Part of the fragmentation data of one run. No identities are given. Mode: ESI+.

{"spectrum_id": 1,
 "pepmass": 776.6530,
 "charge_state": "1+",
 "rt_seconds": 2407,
 "ms2": {"280.881": 55, "294.954": 13, "310.030": 23, "340.947": 13, "370.670": 22, "392.138": 42, "428.892": 41, "503.036": 25, "542.862": 13, "591.525": 28, "604.571": 25, "655.088": 25, "657.456": 25, "668.908": 32, "683.986": 26, "710.626": 24, "723.630": 13, "730.143": 100, "733.465": 13, "740.126": 32, "758.152": 100, "758.844": 21}}

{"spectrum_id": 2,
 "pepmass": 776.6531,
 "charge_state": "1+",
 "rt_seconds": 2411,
 "ms2": {"280.907": 55, "297.126": 16, "387.463": 27, "390.078": 38, "392.232": 60, "414.889": 16, "429.003": 63, "456.671": 22, "502.711": 22, "507.827": 26, "513.484": 31, "519.104": 38, "520.283": 28, "538.184": 27, "669.116": 39, "712.952": 22, "730.262": 100, "739.634": 21, "741.450": 23, "757.291": 68, "758.360": 37, "759.097": 28}}

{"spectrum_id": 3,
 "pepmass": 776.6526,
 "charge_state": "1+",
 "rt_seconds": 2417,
 "ms2": {"281.035": 22, "296.947": 22, "354.962": 38, "370.857": 46, "392.295": 100, "393.381": 23, "406.246": 24, "429.037": 16, "538.071": 21, "541.860": 23, "591.191": 58, "654.704": 23, "655.920": 33, "700.708": 23, "723.468": 18, "728.302": 15, "730.176": 40, "734.608": 20, "739.383": 19, "740.656": 55, "746.052": 21, "758.701": 55}}

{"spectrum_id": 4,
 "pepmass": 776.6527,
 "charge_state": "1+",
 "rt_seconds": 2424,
 "ms2": {"280.868": 38, "368.111": 24, "370.878": 21, "392.072": 100, "428.860": 21, "443.112": 18, "502.728": 66, "518.714": 18, "524.306": 37, "526.618": 19, "544.362": 17, "591.348": 21, "641.033": 25, "715.964": 16, "724.168": 25, "730.339": 50, "739.418": 29, "740.627": 65, "744.250": 22, "758.147": 28, "758.886": 59, "767.392": 22}}

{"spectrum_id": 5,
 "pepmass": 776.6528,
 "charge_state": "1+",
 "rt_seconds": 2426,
 "ms2": {"266.989": 21, "329.960": 12, "355.071": 35, "359.953": 12, "385.254": 37, "392.328": 24, "394.878": 16, "426.712": 15, "444.977": 32, "546.285": 23, "562.037": 15, "578.140": 31, "591.291": 22, "601.380": 13, "633.974": 15, "654.783": 17, "686.889": 13, "730.410": 39, "733.784": 12, "740.349": 21, "758.505": 100, "759.200": 20}}

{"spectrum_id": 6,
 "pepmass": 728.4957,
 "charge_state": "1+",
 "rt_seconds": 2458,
 "ms2": {"280.845": 19, "351.243": 8, "361.317": 36, "367.123": 11, "369.182": 100, "483.785": 13, "534.120": 12, "552.448": 8, "562.088": 61, "567.962": 9, "589.947": 14, "592.864": 9, "598.664": 11, "599.321": 31, "624.549": 8, "643.206": 11, "670.626": 40, "695.198": 9, "698.360": 10, "709.791": 10, "710.535": 38, "711.123": 8}}

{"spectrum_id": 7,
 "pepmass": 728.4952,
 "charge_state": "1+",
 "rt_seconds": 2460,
 "ms2": {"215.050": 9, "280.807": 28, "296.716": 44, "313.134": 18, "361.318": 52, "369.116": 100, "407.122": 8, "522.387": 10, "562.071": 40, "598.628": 31, "628.953": 9, "660.535": 9, "670.584": 58, "676.698": 13, "681.877": 10, "685.866": 13, "691.967": 9, "692.599": 14, "708.782": 11, "710.007": 13, "710.592": 27, "712.001": 13}}

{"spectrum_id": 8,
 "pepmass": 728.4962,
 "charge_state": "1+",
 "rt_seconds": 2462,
 "ms2": {"243.012": 10, "264.986": 11, "281.003": 12, "296.899": 31, "298.760": 8, "361.271": 28, "367.334": 8, "369.115": 100, "390.262": 15, "440.965": 10, "562.016": 56, "587.539": 12, "598.196": 17, "599.180": 23, "615.212": 6, "633.540": 6, "663.199": 10, "670.374": 20, "671.111": 6, "696.631": 6, "710.263": 10, "711.966": 8}}

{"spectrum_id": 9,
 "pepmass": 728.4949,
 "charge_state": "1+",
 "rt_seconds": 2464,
 "ms2": {"248.944": 8, "266.995": 16, "280.896": 29, "296.841": 33, "298.825": 15, "359.375": 8, "361.200": 35, "362.295": 8, "368.768": 16, "369.349": 100, "426.464": 7, "435.190": 10, "562.092": 35, "598.850": 17, "599.531": 47, "614.193": 10, "629.205": 13, "642.529": 8, "654.506": 14, "665.300": 8, "670.436": 35, "711.368": 11}}

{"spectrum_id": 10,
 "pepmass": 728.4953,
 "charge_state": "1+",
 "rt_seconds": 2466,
 "ms2": {"266.897": 7, "280.795": 16, "284.931": 12, "296.888": 28, "298.857": 13, "369.202": 100, "383.197": 6, "386.281": 5, "414.872": 7, "455.538": 5, "476.706": 4, "514.953": 4, "562.138": 33, "568.025": 6, "582.961": 5, "583.953": 5, "590.783": 4, "598.537": 28, "629.087": 7, "710.526": 8}}

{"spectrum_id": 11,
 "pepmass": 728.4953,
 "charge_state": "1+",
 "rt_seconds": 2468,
 "ms2": {"248.912": 7, "281.081": 14, "287.254": 8, "296.936": 13, "298.193": 10, "298.781": 13, "361.282": 23, "369.238": 100, "390.119": 8, "392.198": 6, "418.164": 11, "562.158": 49, "598.396": 34, "627.287": 18, "670.611": 20, "681.947": 6, "684.327": 8, "705.914": 8, "708.452": 7, "710.305": 16, "711.131": 7, "711.947": 13}}

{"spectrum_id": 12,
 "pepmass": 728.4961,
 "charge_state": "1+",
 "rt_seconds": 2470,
 "ms2": {"264.960": 5, "362.335": 4, "367.877": 4, "369.207": 100, "389.996": 10, "459.304": 6, "464.884": 5, "568.135": 4, "598.641": 7, "599.993": 6, "710.613": 15}}

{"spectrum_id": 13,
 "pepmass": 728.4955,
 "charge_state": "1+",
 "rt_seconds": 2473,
 "ms2": {"223.016": 5, "248.877": 4, "280.951": 26, "296.904": 11, "361.235": 5, "369.139": 100, "562.259": 18, "598.764": 5, "599.578": 6, "682.099": 5}}

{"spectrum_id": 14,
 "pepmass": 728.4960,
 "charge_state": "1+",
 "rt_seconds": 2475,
 "ms2": {"280.971": 30, "296.922": 13, "361.234": 5, "369.180": 100, "390.068": 7, "416.383": 4, "459.552": 5, "562.029": 10, "598.579": 15, "603.299": 4, "710.848": 8}}

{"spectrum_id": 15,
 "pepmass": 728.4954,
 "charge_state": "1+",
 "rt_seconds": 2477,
 "ms2": {"264.865": 11, "266.953": 9, "280.988": 17, "296.954": 30, "327.083": 4, "361.342": 6, "369.186": 100, "373.707": 6, "473.900": 6, "562.198": 22, "584.235": 4, "628.284": 7, "685.994": 8, "692.831": 4, "710.036": 10, "710.705": 4, "711.238": 5, "719.404": 8}}

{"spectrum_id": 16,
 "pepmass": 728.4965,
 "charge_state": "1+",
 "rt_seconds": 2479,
 "ms2": {"281.038": 33, "282.698": 8, "296.371": 6, "296.895": 27, "361.371": 8, "369.160": 100, "468.365": 5, "562.153": 11, "706.755": 4, "710.262": 9, "711.247": 12}}

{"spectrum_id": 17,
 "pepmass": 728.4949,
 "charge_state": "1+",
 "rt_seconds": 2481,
 "ms2": {"249.021": 6, "265.001": 9, "280.887": 16, "296.720": 17, "361.368": 11, "369.274": 100, "562.057": 17, "598.453": 8, "665.739": 5, "670.678": 9, "707.697": 4}}

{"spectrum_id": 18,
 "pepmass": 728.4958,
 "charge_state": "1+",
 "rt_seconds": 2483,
 "ms2": {"265.047": 9, "266.808": 9, "281.136": 12, "296.829": 22, "298.795": 6, "361.270": 13, "362.201": 19, "369.309": 100, "390.081": 5, "562.104": 6, "564.148": 9, "611.540": 7, "710.415": 22}}

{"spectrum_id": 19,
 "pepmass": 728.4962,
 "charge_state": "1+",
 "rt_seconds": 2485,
 "ms2": {"280.940": 29, "296.878": 14, "350.787": 4, "361.281": 12, "369.087": 100, "391.952": 5, "562.131": 16, "596.943": 4, "598.428": 5, "668.195": 14, "670.107": 7, "710.244": 5, "710.840": 5}}

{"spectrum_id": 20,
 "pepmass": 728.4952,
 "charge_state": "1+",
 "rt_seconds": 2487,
 "ms2": {"280.931": 24, "296.757": 22, "361.239": 7, "369.250": 100, "390.151": 5, "562.095": 24, "598.387": 5, "598.907": 7, "670.524": 5, "710.146": 5}}

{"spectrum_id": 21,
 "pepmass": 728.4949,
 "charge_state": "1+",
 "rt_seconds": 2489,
 "ms2": {"248.934": 8, "264.982": 6, "280.917": 31, "296.849": 22, "298.676": 5, "361.311": 16, "369.193": 100, "390.082": 4, "562.154": 14, "598.502": 6, "682.062": 6, "692.060": 8, "710.396": 10}}

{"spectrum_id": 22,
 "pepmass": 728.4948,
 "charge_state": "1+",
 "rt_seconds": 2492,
 "ms2": {"281.028": 29, "296.857": 23, "298.750": 8, "361.316": 17, "369.149": 100, "485.363": 7, "562.228": 24, "598.441": 15, "599.007": 8, "611.047": 5, "693.131": 5, "707.635": 4}}

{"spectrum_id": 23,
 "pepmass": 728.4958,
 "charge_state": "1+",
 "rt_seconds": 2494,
 "ms2": {"259.247": 5, "265.022": 7, "281.106": 23, "296.781": 9, "361.232": 15, "369.108": 100, "390.113": 16, "431.195": 4, "561.994": 11, "641.919": 5, "670.401": 15, "681.927": 8, "692.265": 8, "709.903": 7, "710.508": 20}}

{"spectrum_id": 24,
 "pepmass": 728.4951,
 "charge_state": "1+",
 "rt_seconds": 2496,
 "ms2": {"280.891": 14, "297.003": 20, "298.049": 5, "298.838": 5, "358.785": 5, "362.296": 10, "369.248": 100, "390.305": 5, "509.740": 8, "562.014": 20, "570.203": 4, "598.616": 6, "599.375": 17, "628.701": 4, "648.794": 7, "665.206": 6, "710.736": 15}}

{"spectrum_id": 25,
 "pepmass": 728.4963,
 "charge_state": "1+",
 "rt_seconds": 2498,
 "ms2": {"280.937": 30, "296.937": 9, "299.043": 4, "361.236": 30, "362.353": 11, "368.367": 5, "369.173": 100, "389.326": 10, "421.287": 6, "492.954": 5, "562.216": 21, "568.301": 4, "599.214": 8, "614.551": 7, "670.454": 6, "693.067": 9, "707.870": 6, "710.634": 4}}

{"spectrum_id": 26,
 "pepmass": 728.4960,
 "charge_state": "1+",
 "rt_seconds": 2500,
 "ms2": {"248.815": 12, "280.954": 20, "296.845": 13, "298.760": 11, "354.953": 6, "361.122": 17, "369.152": 100, "390.197": 6, "519.450": 4, "562.143": 18, "578.525": 5, "598.354": 17, "601.248": 9, "615.134": 5, "640.362": 5, "654.304": 5, "670.708": 4, "710.358": 21}}

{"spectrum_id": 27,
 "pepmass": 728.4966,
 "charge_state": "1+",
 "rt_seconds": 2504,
 "ms2": {"265.130": 7, "280.948": 23, "296.973": 15, "357.363": 5, "361.180": 35, "369.119": 100, "433.216": 6, "584.119": 8, "598.460": 12, "599.477": 14, "641.363": 7, "647.287": 9, "670.498": 9, "681.787": 5, "708.053": 21, "709.378": 12, "711.283": 8}}

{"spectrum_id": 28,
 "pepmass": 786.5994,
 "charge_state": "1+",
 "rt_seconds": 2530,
 "ms2": {"364.167": 7, "425.167": 5, "467.250": 6, "493.083": 6, "518.583": 6, "547.212": 23, "570.833": 5, "601.417": 5, "645.315": 100, "653.667": 6, "658.369": 16, "663.325": 24, "669.284": 19, "671.793": 17, "675.525": 19, "682.619": 11, "686.750": 7, "708.333": 9, "715.417": 7, "750.373": 12, "765.679": 33, "768.665": 71}}

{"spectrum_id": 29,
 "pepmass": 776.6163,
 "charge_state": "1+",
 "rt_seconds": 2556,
 "ms2": {"281.135": 8, "392.252": 7, "634.289": 4, "635.318": 100, "659.326": 5, "722.488": 6, "730.283": 31, "740.375": 11, "757.995": 13, "758.519": 7, "768.024": 5}}

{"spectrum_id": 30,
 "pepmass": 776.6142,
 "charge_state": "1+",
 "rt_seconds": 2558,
 "ms2": {"267.031": 4, "280.988": 5, "428.877": 4, "502.797": 11, "634.526": 6, "635.305": 100, "659.460": 5, "676.762": 10, "740.678": 7, "757.706": 5, "758.437": 11, "759.330": 7}}

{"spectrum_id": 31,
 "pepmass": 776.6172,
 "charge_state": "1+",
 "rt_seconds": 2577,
 "ms2": {"342.035": 9, "428.834": 8, "502.612": 14, "504.741": 7, "562.010": 9, "568.332": 8, "591.220": 6, "635.365": 100, "658.197": 4, "692.131": 4, "712.894": 7, "747.046": 6, "758.386": 39, "759.032": 6}}

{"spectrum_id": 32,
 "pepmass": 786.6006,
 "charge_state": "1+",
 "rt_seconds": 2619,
 "ms2": {"311.203": 10, "364.288": 9, "378.294": 9, "546.417": 8, "595.985": 17, "600.167": 7, "650.216": 14, "679.963": 10, "686.455": 10, "688.031": 30, "709.794": 11, "714.750": 8, "718.299": 25, "726.799": 11, "731.833": 7, "732.713": 15, "737.139": 11, "739.924": 34, "742.552": 13, "767.589": 41, "768.352": 100, "769.024": 26}}

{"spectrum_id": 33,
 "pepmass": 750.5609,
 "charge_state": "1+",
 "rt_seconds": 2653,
 "ms2": {"390.128": 94, "562.047": 13, "567.613": 16, "568.202": 13, "569.050": 20, "569.897": 14, "584.184": 55, "588.445": 16, "651.300": 27, "653.872": 13, "681.973": 17, "684.800": 18, "687.209": 26, "687.799": 13, "703.985": 100, "705.476": 34, "719.725": 16, "723.304": 14, "730.369": 17, "730.952": 13, "732.339": 52, "733.366": 16}}

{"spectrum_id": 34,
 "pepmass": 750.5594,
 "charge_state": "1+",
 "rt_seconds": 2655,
 "ms2": {"240.946": 12, "308.125": 10, "369.833": 10, "388.713": 16, "419.967": 16, "431.202": 13, "505.300": 15, "541.282": 16, "560.154": 21, "584.036": 14, "621.419": 20, "633.045": 17, "650.785": 10, "666.050": 13, "686.956": 17, "703.798": 100, "704.360": 75, "705.318": 27, "706.386": 12, "730.676": 26, "731.635": 10, "739.952": 16}}

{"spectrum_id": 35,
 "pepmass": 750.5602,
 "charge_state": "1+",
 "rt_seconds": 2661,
 "ms2": {"364.370": 24, "387.128": 11, "390.235": 17, "392.038": 12, "495.537": 14, "508.418": 17, "524.130": 13, "584.207": 39, "585.036": 12, "608.125": 9, "608.935": 32, "615.366": 12, "620.407": 19, "632.656": 12, "650.917": 17, "682.290": 9, "686.846": 21, "703.958": 100, "717.929": 16, "731.932": 25, "732.498": 15, "733.240": 10}}

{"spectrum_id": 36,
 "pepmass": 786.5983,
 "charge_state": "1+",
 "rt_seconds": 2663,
 "ms2": {"340.869": 6, "392.201": 29, "474.216": 100, "479.203": 6, "499.385": 8, "502.296": 6, "559.454": 17, "584.112": 10, "584.940": 11, "624.453": 6, "645.418": 13, "656.615": 9, "658.368": 16, "674.031": 12, "674.803": 8, "690.145": 19, "699.361": 10, "727.825": 22, "739.962": 8, "742.249": 9, "768.166": 29, "769.170": 16}}

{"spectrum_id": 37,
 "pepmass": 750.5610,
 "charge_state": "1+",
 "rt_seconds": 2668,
 "ms2": {"267.198": 14, "389.994": 51, "546.046": 28, "567.236": 42, "584.186": 54, "602.034": 15, "603.039": 20, "611.219": 15, "615.284": 38, "621.702": 21, "638.418": 12, "639.451": 14, "669.388": 13, "683.959": 31, "700.711": 19, "703.839": 100, "704.460": 17, "705.338": 20, "706.737": 12, "714.037": 12, "731.932": 37, "732.715": 35}}

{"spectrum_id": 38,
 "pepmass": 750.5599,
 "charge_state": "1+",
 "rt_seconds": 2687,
 "ms2": {"310.960": 24, "313.286": 17, "390.188": 93, "395.196": 20, "433.964": 35, "480.044": 24, "546.368": 17, "556.703": 16, "584.033": 56, "590.781": 25, "621.616": 34, "651.291": 16, "655.798": 24, "669.538": 20, "682.004": 97, "686.455": 19, "703.279": 21, "704.056": 100, "706.458": 17, "707.115": 17, "732.098": 45, "732.958": 13}}

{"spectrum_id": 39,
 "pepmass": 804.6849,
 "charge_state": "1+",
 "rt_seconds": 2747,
 "ms2": {"341.032": 13, "355.242": 27, "415.951": 11, "473.963": 21, "489.034": 19, "548.076": 30, "548.764": 39, "575.945": 20, "594.704": 11, "644.048": 20, "663.436": 25, "670.029": 18, "698.036": 18, "725.205": 24, "736.537": 12, "749.707": 25, "758.033": 14, "761.294": 13, "770.750": 41, "772.959": 19, "786.396": 100, "786.918": 31}}

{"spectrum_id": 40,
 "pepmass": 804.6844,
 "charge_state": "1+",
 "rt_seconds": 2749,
 "ms2": {"354.809": 33, "414.369": 17, "415.116": 15, "477.209": 19, "488.868": 34, "506.536": 17, "514.776": 16, "523.722": 14, "548.908": 82, "590.958": 20, "682.911": 14, "704.109": 22, "751.116": 19, "757.745": 27, "758.332": 31, "767.391": 18, "768.458": 17, "770.388": 80, "771.116": 15, "774.718": 14, "786.265": 100, "786.882": 95}}

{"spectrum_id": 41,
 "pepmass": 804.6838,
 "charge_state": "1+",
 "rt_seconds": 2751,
 "ms2": {"315.300": 9, "414.862": 8, "480.796": 9, "488.882": 8, "491.886": 11, "533.362": 8, "548.879": 13, "567.834": 15, "599.195": 10, "616.699": 8, "644.042": 9, "669.465": 7, "682.930": 12, "709.027": 9, "746.457": 8, "754.653": 16, "758.152": 21, "761.193": 19, "770.580": 9, "783.970": 8, "786.390": 100, "786.890": 42}}

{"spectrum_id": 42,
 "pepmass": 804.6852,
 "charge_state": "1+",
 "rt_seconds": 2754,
 "ms2": {"255.870": 15, "340.875": 21, "354.989": 12, "414.958": 11, "428.365": 11, "429.035": 15, "488.691": 30, "548.882": 28, "591.358": 12, "667.126": 11, "692.624": 11, "699.422": 17, "705.312": 33, "742.179": 22, "743.166": 14, "754.917": 11, "755.860": 14, "758.215": 48, "770.520": 40, "785.003": 16, "786.232": 100, "787.107": 35}}

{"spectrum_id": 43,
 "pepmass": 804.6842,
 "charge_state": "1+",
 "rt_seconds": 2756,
 "ms2": {"354.793": 22, "415.021": 34, "418.839": 10, "428.833": 7, "453.750": 7, "488.200": 17, "488.793": 58, "494.583": 8, "548.053": 15, "632.880": 13, "684.917": 8, "743.533": 13, "754.627": 16, "757.109": 15, "758.476": 65, "760.193": 14, "761.281": 21, "770.420": 43, "782.028": 18, "785.657": 28, "786.359": 100, "787.401": 30}}

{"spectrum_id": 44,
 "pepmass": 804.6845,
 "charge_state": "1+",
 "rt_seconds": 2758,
 "ms2": {"355.037": 17, "384.821": 26, "445.304": 11, "488.723": 61, "506.382": 9, "522.246": 21, "524.256": 38, "540.425": 17, "547.831": 21, "566.195": 10, "605.409": 18, "663.219": 14, "709.333": 8, "754.447": 15, "756.042": 11, "758.227": 53, "759.178": 61, "769.569": 20, "770.596": 60, "771.109": 12, "786.297": 100, "786.938": 18}}

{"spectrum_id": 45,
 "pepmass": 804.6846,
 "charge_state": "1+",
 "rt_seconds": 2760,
 "ms2": {"237.204": 8, "278.133": 8, "355.040": 25, "524.257": 21, "548.868": 36, "558.048": 9, "566.461": 12, "568.199": 16, "704.776": 11, "720.054": 19, "726.425": 19, "754.912": 29, "756.696": 15, "758.164": 69, "758.897": 17, "768.715": 12, "769.449": 13, "770.260": 39, "771.453": 8, "785.613": 11, "786.184": 100, "786.879": 51}}

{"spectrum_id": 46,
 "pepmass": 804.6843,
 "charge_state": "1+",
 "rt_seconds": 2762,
 "ms2": {"414.780": 17, "460.390": 6, "488.758": 21, "524.041": 10, "548.290": 7, "548.927": 13, "566.218": 7, "663.443": 14, "703.624": 5, "704.992": 14, "724.050": 7, "744.500": 4, "754.833": 5, "756.528": 8, "758.037": 100, "770.705": 7, "773.083": 4, "786.301": 72, "787.160": 16}}

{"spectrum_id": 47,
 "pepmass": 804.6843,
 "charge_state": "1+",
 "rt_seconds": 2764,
 "ms2": {"341.006": 16, "354.965": 25, "421.037": 10, "432.513": 12, "489.007": 40, "548.520": 9, "566.274": 25, "568.068": 23, "580.614": 6, "617.131": 6, "641.214": 7, "658.568": 14, "742.716": 5, "746.541": 13, "754.510": 13, "755.289": 7, "756.381": 6, "758.152": 83, "758.698": 12, "786.233": 100, "786.829": 79, "802.044": 6}}

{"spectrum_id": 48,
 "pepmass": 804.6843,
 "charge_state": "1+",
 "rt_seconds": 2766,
 "ms2": {"354.764": 9, "414.866": 12, "478.457": 5, "488.563": 12, "524.211": 6, "547.127": 4, "591.068": 9, "619.256": 9, "643.913": 9, "659.447": 4, "675.710": 9, "687.209": 4, "704.216": 13, "705.152": 7, "757.669": 10, "758.320": 100, "763.370": 5, "786.434": 30}}

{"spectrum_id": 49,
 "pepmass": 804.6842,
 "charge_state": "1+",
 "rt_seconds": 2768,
 "ms2": {"420.060": 11, "433.192": 5, "463.206": 6, "488.842": 18, "521.707": 6, "524.082": 7, "548.479": 13, "548.982": 9, "566.414": 10, "567.952": 5, "600.782": 5, "647.232": 10, "669.057": 6, "684.696": 6, "708.915": 8, "715.444": 7, "744.448": 8, "748.790": 6, "757.542": 13, "758.310": 100, "770.365": 5, "786.572": 70}}

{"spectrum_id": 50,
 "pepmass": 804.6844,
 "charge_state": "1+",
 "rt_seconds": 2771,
 "ms2": {"282.191": 14, "354.909": 23, "370.986": 20, "414.878": 57, "434.292": 13, "488.769": 42, "548.275": 16, "566.376": 29, "605.427": 25, "658.029": 14, "663.663": 16, "726.942": 17, "741.042": 27, "754.280": 12, "754.856": 15, "756.569": 32, "757.991": 100, "758.519": 45, "770.693": 61, "785.965": 62, "786.521": 63, "795.048": 14}}

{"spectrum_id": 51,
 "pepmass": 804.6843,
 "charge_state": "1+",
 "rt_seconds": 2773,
 "ms2": {"281.105": 10, "432.450": 8, "433.437": 7, "488.938": 21, "524.113": 5, "548.751": 19, "566.259": 16, "602.292": 4, "612.457": 7, "629.570": 10, "690.026": 7, "704.207": 6, "716.786": 11, "754.654": 15, "757.383": 24, "758.177": 100, "770.036": 8, "770.814": 13, "773.461": 5, "786.305": 68, "786.888": 26}}

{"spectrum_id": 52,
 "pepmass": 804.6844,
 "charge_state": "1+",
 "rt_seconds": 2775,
 "ms2": {"354.868": 9, "432.300": 6, "488.886": 30, "548.295": 6, "548.827": 20, "566.239": 28, "605.376": 7, "625.382": 5, "670.913": 9, "672.218": 5, "683.784": 6, "724.450": 12, "743.978": 9, "757.505": 11, "758.314": 100, "759.286": 5, "760.631": 5, "770.649": 33, "779.297": 6, "786.629": 70, "787.378": 4, "795.941": 6}}

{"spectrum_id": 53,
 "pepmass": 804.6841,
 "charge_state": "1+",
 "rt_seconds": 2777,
 "ms2": {"415.031": 11, "428.683": 7, "489.103": 44, "522.888": 11, "548.873": 20, "566.345": 39, "663.407": 27, "715.032": 8, "720.019": 26, "721.962": 14, "723.041": 31, "726.697": 8, "727.668": 15, "756.326": 18, "757.401": 19, "758.398": 100, "763.119": 10, "770.238": 37, "770.752": 13, "774.447": 10, "786.375": 70, "787.276": 59}}

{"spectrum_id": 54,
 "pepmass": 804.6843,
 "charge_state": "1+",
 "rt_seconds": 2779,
 "ms2": {"250.869": 7, "425.034": 8, "433.219": 17, "466.534": 7, "488.888": 15, "526.523": 9, "566.380": 15, "619.541": 10, "621.338": 13, "622.812": 9, "624.783": 7, "635.873": 9, "665.372": 12, "724.378": 11, "726.219": 8, "754.695": 19, "758.200": 100, "758.750": 7, "770.661": 12, "786.268": 96, "786.816": 31, "787.377": 12}}

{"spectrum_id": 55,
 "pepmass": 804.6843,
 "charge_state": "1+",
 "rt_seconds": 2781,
 "ms2": {"355.169": 5, "415.026": 6, "449.130": 4, "478.311": 17, "488.689": 23, "489.290": 10, "548.816": 8, "566.305": 15, "619.212": 6, "671.863": 5, "690.054": 5, "751.135": 5, "754.637": 10, "758.195": 100, "770.555": 11, "785.616": 6, "786.282": 19, "786.837": 14}}

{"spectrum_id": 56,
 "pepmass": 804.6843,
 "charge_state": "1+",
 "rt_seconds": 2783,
 "ms2": {"400.912": 11, "419.283": 8, "432.113": 7, "451.341": 16, "461.916": 6, "464.417": 8, "532.724": 7, "548.969": 6, "605.478": 8, "621.043": 9, "663.353": 18, "672.117": 6, "682.631": 6, "712.722": 6, "716.033": 9, "754.986": 11, "756.456": 8, "758.154": 91, "770.494": 44, "776.047": 6, "782.028": 6, "786.413": 100}}

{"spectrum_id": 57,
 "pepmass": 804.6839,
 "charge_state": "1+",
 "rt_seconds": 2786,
 "ms2": {"335.279": 5, "378.969": 5, "432.284": 6, "465.425": 7, "478.372": 5, "547.440": 6, "548.765": 35, "566.196": 4, "646.033": 4, "668.783": 4, "756.253": 12, "758.264": 100, "768.369": 6, "770.728": 35, "784.048": 6, "785.872": 17, "786.619": 74, "794.748": 9}}

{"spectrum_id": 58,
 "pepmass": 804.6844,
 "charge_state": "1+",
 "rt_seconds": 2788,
 "ms2": {"287.960": 7, "310.117": 6, "335.345": 17, "414.836": 11, "432.385": 10, "548.804": 33, "566.276": 17, "594.285": 6, "645.542": 5, "669.549": 5, "670.675": 14, "672.124": 9, "686.026": 8, "692.723": 8, "730.516": 11, "754.823": 14, "756.292": 9, "758.060": 100, "758.575": 50, "770.271": 17, "770.917": 12, "786.405": 60}}

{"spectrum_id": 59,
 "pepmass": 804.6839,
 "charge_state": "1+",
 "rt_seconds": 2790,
 "ms2": {"433.178": 5, "433.704": 10, "488.788": 19, "548.889": 13, "563.032": 5, "566.282": 13, "653.590": 7, "706.201": 6, "722.487": 7, "744.463": 5, "754.407": 6, "756.633": 5, "757.207": 6, "758.114": 100, "768.465": 4, "770.658": 16, "781.238": 8, "785.662": 13, "786.348": 54, "787.057": 10}}

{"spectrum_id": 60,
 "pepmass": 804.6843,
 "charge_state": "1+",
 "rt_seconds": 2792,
 "ms2": {"432.114": 6, "488.914": 48, "524.206": 6, "548.780": 22, "555.210": 9, "566.296": 30, "571.208": 6, "619.250": 11, "621.492": 18, "664.112": 10, "669.337": 16, "710.452": 6, "711.193": 8, "720.119": 7, "723.504": 9, "726.631": 5, "754.880": 6, "758.197": 100, "770.609": 49, "776.874": 8, "786.064": 27, "786.657": 71}}

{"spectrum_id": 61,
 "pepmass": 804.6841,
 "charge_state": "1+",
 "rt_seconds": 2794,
 "ms2": {"341.296": 5, "414.873": 11, "488.876": 12, "523.904": 6, "548.735": 34, "566.412": 6, "578.217": 4, "619.334": 9, "671.364": 4, "726.207": 6, "730.110": 6, "743.303": 5, "758.156": 100, "759.384": 16, "770.467": 9, "774.447": 5, "777.368": 4, "786.397": 78, "787.037": 4}}

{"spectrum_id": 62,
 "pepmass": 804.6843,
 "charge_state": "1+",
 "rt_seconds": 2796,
 "ms2": {"266.991": 10, "355.000": 9, "414.288": 5, "415.167": 11, "432.468": 6, "488.815": 23, "505.297": 6, "548.541": 31, "565.977": 5, "605.525": 7, "663.345": 13, "705.202": 13, "709.505": 10, "711.535": 8, "746.286": 7, "754.702": 13, "756.381": 27, "758.009": 100, "758.549": 63, "770.879": 38, "774.196": 6, "786.417": 37}}

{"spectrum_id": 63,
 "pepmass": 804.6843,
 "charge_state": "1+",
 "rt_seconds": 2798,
 "ms2": {"266.883": 7, "339.797": 4, "354.775": 12, "420.492": 7, "488.879": 33, "517.286": 5, "549.010": 8, "566.466": 21, "576.253": 10, "608.541": 5, "619.292": 9, "633.531": 5, "674.372": 5, "682.779": 5, "754.680": 14, "757.292": 8, "758.177": 100, "758.949": 7, "759.797": 5, "770.642": 22, "782.291": 5, "786.506": 84}}

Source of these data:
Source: Homo sapiens
Preparation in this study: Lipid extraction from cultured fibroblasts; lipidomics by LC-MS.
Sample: material: fibroblast cells; treatment: mock infection
Study: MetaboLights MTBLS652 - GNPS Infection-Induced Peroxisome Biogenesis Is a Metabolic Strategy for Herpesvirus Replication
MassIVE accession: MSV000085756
